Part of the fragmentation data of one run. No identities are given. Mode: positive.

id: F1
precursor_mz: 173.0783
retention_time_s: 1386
mz: [116.9663,130.9820,144.9977,156.9977,159.0134,173.0787]
i: [5.6,9.9,10.2,6.7,100.0,70.6]

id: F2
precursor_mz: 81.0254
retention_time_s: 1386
mz: [63.0066,64.0145,65.9937]
i: [36.6,9.0,100.0]

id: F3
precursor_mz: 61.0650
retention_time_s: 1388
mz: [61.0109,61.0399,61.0650,61.0843]
i: [50.6,3.6,100.0,26.1]

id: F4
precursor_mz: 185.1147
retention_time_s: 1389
mz: [61.9163,133.9965,139.0423,143.0859,157.1012,161.1137,182.1414,185.1151]
i: [3.6,3.9,4.8,4.7,7.0,3.9,4.7,100.0]

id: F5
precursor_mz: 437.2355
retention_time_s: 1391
mz: [58.9382,90.9769,96.9220,132.9547,301.2120,437.2367]
i: [0.8,4.3,1.7,0.9,10.2,100.0]

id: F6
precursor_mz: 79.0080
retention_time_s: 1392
mz: [61.0108,62.0187,63.9979]
i: [33.6,8.3,100.0]

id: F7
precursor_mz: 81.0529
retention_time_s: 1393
mz: [63.0066,64.0144,65.9937,81.0528]
i: [35.9,8.3,100.0,30.1]

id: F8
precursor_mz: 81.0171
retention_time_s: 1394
mz: [63.0066,64.0144,65.9937,81.0171]
i: [22.6,5.2,62.0,100.0]

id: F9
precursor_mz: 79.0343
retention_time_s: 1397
mz: [61.0108,62.0186,63.9979]
i: [34.2,8.5,100.0]

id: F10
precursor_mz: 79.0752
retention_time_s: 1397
mz: [61.0108,62.0187,63.9979]
i: [33.9,8.3,100.0]

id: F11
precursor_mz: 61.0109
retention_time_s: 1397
mz: [61.0109,61.0398,61.0650,61.0843]
i: [55.7,3.7,100.0,30.6]

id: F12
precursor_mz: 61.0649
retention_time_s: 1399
mz: [61.0109,61.0399,61.0650,61.0844]
i: [52.6,4.3,100.0,27.9]

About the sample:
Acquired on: Q Exactive HF
Study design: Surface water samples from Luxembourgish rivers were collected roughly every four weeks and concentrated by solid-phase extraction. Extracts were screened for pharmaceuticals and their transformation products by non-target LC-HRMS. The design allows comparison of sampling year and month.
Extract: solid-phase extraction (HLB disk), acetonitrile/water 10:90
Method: LC-HRMS Q Exactive HF, positive mode
Setting: river, Luxembourg monitoring
Material: river surface water
Dataset: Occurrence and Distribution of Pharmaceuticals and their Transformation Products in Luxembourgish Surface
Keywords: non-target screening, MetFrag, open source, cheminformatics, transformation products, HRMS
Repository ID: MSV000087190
